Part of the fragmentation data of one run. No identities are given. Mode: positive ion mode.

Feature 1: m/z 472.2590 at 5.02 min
107.052/30 108.047/57 120.084/41 124.079/113 138.095/71 168.070/45 180.107/999 303.180/204 347.170/324 472.258/81

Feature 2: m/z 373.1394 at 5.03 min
55.020/48 68.951/49 79.057/59 91.057/84 93.073/67 95.052/113 95.089/48 107.052/189 109.068/62 111.047/64 123.048/51 125.063/91 135.048/132 146.041/53 147.048/83 149.065/54 150.072/94 151.044/999 153.059/78 177.060/155 178.068/422 179.077/82 195.071/134 196.079/389 203.077/80 221.087/58 338.092/61 355.988/48

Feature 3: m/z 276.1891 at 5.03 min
67.056/64 69.072/165 83.088/84 95.088/103 97.068/91 107.089/96 109.104/129 111.084/154 113.063/123 125.136/143 135.121/88 137.099/92 141.891/59 149.137/239 153.133/320 170.860/69 177.133/402 183.107/117 187.116/85 195.144/999 213.154/401 223.140/311 241.150/176 259.162/119

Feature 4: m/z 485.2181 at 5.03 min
172.092/75 200.088/32 216.083/72 243.095/999 244.102/102 257.111/32 378.164/815 379.171/56

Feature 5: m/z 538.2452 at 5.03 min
57.035/64 69.036/53 71.051/549 79.057/34 81.036/37 83.051/85 85.031/601 87.047/23 91.057/66 95.052/27 97.031/160 99.047/31 105.037/999 111.047/69 123.048/71 127.043/55 129.058/264 145.054/53 147.070/106 164.097/40 231.073/30 249.083/83 267.094/704

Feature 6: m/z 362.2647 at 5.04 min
55.056/184 57.035/154 67.056/263 69.072/159 79.056/267 81.072/392 83.052/118 91.057/136 93.073/238 95.052/120 95.088/205 97.068/272 97.104/135 105.073/149 107.089/220 109.068/213 109.104/132 119.089/189 121.105/126 123.084/426 125.100/109 131.090/119 145.106/129 149.100/134 273.193/136 291.204/999 309.214/281 327.226/237

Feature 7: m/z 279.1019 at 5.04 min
57.072/55 85.966/17 95.007/18 97.067/27 121.032/44 149.028/721 157.168/22 171.040/24 173.057/40 201.052/266 205.092/26 219.063/404 261.155/20 277.138/20 279.101/999

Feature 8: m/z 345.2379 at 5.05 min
55.056/108 57.035/152 67.056/157 79.057/167 81.072/132 93.073/144 95.052/107 95.088/166 97.068/102 97.104/74 99.083/126 105.073/96 107.052/83 107.089/130 109.104/107 121.068/85 121.105/80 123.084/358 125.100/82 127.078/78 137.064/119 145.106/71 149.101/191 173.139/71 189.118/83 273.192/86 291.204/999 309.215/84

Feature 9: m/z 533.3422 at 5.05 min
67.056/52 81.072/104 93.073/85 95.088/87 105.073/107 107.089/82 108.015/81 109.104/69 119.089/92 121.105/71 126.026/999 131.090/63 133.105/73 145.105/94 147.121/97 157.106/59 159.122/167 161.137/110 173.138/70 199.154/81 208.070/57 213.170/50 319.252/64 337.262/161 355.272/89 462.280/360 480.292/778 498.303/86

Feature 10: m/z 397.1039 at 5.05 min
97.031/131 113.027/374 119.052/35 125.027/289 147.048/111 153.023/528 165.023/350 167.039/42 179.039/33 183.034/88 189.024/35 203.039/21 259.031/34 273.084/102 277.042/999 285.083/39 397.102/304

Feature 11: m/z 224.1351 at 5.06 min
53.040/31 56.944/19 58.067/142 60.083/82 72.939/19 77.041/17 79.057/206 91.057/171 93.073/652 95.052/29 103.057/35 105.048/39 113.042/15 113.967/82 119.053/81 121.069/242 131.979/20 141.963/33 155.979/38 159.974/31 165.060/377 177.962/15 200.979/27 224.135/999

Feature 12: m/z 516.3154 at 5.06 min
55.056/44 67.056/61 81.072/98 93.073/87 95.088/75 105.073/100 107.089/117 108.015/88 119.089/91 121.105/62 126.026/999 131.089/74 133.105/82 143.090/70 145.105/75 147.121/98 157.106/63 159.121/147 161.137/85 173.138/59 199.154/63 208.070/44 213.171/44 319.252/82 337.262/174 355.273/102 462.281/286 480.291/295

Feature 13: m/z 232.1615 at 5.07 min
55.056/54 56.059/24 57.035/62 59.051/92 67.056/37 69.072/70 73.067/26 75.047/24 76.016/22 79.057/77 93.905/27 95.088/151 97.068/999 99.047/319 101.063/147 109.104/78 115.079/62 123.084/154 125.063/44 137.100/91 157.090/50 179.112/29 200.973/25 215.134/73

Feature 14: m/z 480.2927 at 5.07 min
67.056/73 81.072/66 85.067/70 91.057/58 93.073/100 95.089/101 105.073/108 107.089/91 108.015/83 119.089/108 121.105/71 126.026/999 131.089/65 133.105/69 135.121/54 145.106/80 147.121/148 157.106/59 159.122/116 161.137/94 173.137/55 185.138/61 199.155/52 213.170/51 319.252/69 337.262/187 462.279/262 480.290/143

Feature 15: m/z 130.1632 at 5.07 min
57.072/76 71.932/18 74.026/108 74.099/102 78.001/49 84.047/21 84.083/38 87.007/189 88.115/529 103.057/38 113.967/25 130.163/999

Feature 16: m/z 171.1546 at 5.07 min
55.056/263 72.047/999 77.075/28 83.088/297 89.074/921 89.943/69 93.073/54 106.884/33 107.089/70 107.954/39 111.084/100 125.100/47 130.970/99 148.981/129 171.154/960

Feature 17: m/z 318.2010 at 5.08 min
55.056/110 57.035/130 67.056/105 69.072/41 73.067/109 79.057/44 81.072/57 86.099/88 93.073/51 95.088/102 97.068/478 99.047/999 101.063/119 107.089/62 109.068/147 109.104/47 111.047/51 115.079/150 123.084/86 137.100/76 157.091/400 169.091/58 179.112/41 188.075/47 215.023/51 283.161/60 294.354/41 318.200/123

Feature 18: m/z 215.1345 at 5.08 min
54.054/36 55.056/110 57.035/143 59.051/149 67.056/107 69.072/136 74.098/50 79.057/140 81.072/77 83.052/49 95.088/182 97.068/999 99.047/277 101.063/103 109.105/84 123.084/191 130.063/45

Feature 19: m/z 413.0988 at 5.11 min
55.056/67 67.056/99 79.057/69 81.072/85 91.057/51 95.088/56 107.089/65 113.027/136 119.053/51 125.100/77 129.022/208 141.022/354 147.049/183 153.023/562 165.023/512 179.040/54 183.034/137 189.118/59 191.040/59 242.824/44 273.084/191 277.224/55 278.228/46 279.239/68 285.084/62 288.133/54 293.038/999 413.098/528

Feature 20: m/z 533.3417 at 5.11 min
67.056/44 81.072/71 85.067/53 93.073/69 95.088/55 105.073/78 107.089/68 108.015/66 109.104/46 119.089/66 121.105/47 126.026/999 133.105/72 135.121/48 145.105/71 147.121/78 159.121/147 161.137/89 173.137/49 199.154/55 208.070/45 213.170/46 319.251/69 337.262/166 355.274/77 462.281/356 480.292/769 498.303/82

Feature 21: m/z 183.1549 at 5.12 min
56.944/33 57.072/156 72.083/999 72.939/22 85.067/21 100.079/38 113.967/131 123.084/32 131.978/29 156.143/84 159.974/21

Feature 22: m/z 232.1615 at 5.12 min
55.056/44 57.035/81 59.051/68 67.056/39 69.072/84 77.092/29 79.056/78 95.088/144 97.068/999 99.047/300 101.063/136 109.104/96 123.084/111 125.064/33 137.100/67 174.133/36 204.800/26 215.133/70 223.923/32

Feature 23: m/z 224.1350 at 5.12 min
53.040/26 58.067/153 60.083/79 72.939/22 73.067/15 77.041/19 79.057/191 91.057/138 93.073/648 95.052/36 103.058/32 105.048/23 113.967/61 119.053/65 121.068/235 141.963/44 155.979/27 159.974/53 165.060/340 177.961/20 181.816/15 200.978/35 224.135/999

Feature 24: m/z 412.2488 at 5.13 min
55.056/338 67.056/720 69.072/138 71.088/172 79.057/199 81.072/643 83.088/269 91.057/193 93.073/301 95.088/627 97.104/456 99.084/181 107.089/231 109.104/192 123.121/135 125.100/518 129.022/220 135.121/168 141.022/142 147.049/150 151.116/138 153.023/287 165.023/355 189.118/759 277.224/999 279.240/960 293.038/480 295.235/381

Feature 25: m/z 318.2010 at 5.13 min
55.056/137 57.035/86 59.051/129 67.056/100 69.072/103 73.067/88 79.056/91 81.072/114 93.073/61 95.088/226 97.068/899 99.047/999 101.063/295 105.073/65 109.068/138 109.105/67 115.079/278 123.084/144 125.063/82 137.100/76 157.091/510 169.091/71 205.102/55 223.139/54 283.161/90 301.175/71 312.054/50 318.201/221

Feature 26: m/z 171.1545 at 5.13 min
55.020/25 55.056/267 67.056/27 69.072/31 72.047/983 83.088/317 89.074/788 89.943/95 93.073/53 107.954/53 111.084/154 125.100/135 130.971/38 148.981/124 153.095/41 171.154/999

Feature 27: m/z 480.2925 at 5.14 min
55.056/70 67.056/109 79.057/56 81.072/119 85.067/80 91.057/58 93.073/99 95.088/88 105.073/150 108.015/86 109.104/59 119.089/127 121.105/86 123.084/80 126.026/999 131.090/63 133.105/87 145.105/88 147.121/135 157.104/67 159.121/172 161.137/75 199.154/76 319.250/81 337.261/172 355.272/131 462.281/343 480.290/200

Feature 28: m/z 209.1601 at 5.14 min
55.056/36 67.056/52 69.036/120 69.072/71 81.036/76 81.072/103 93.073/82 95.052/102 95.089/124 105.073/52 106.044/33 107.089/104 109.068/146 111.048/52 119.089/42 121.105/118 123.084/128 123.120/66 135.085/41 149.101/143 149.137/87 151.079/33 151.117/68 165.132/999 180.214/33 191.113/36 191.149/38 209.160/615

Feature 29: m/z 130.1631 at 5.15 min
57.072/97 74.026/98 74.099/126 78.001/37 84.083/28 85.067/29 86.944/17 87.007/162 88.115/524 103.058/32 107.954/19 113.967/36 121.096/24 130.163/999

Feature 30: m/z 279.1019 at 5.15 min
54.042/15 55.056/18 57.072/27 67.056/20 81.072/37 89.877/15 95.089/25 97.068/32 121.032/42 123.084/20 149.028/659 154.082/20 157.948/18 171.042/21 173.057/64 201.052/248 219.063/450 261.122/21 279.102/999

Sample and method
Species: Mus musculus
Instrument: Q Exactive
Project: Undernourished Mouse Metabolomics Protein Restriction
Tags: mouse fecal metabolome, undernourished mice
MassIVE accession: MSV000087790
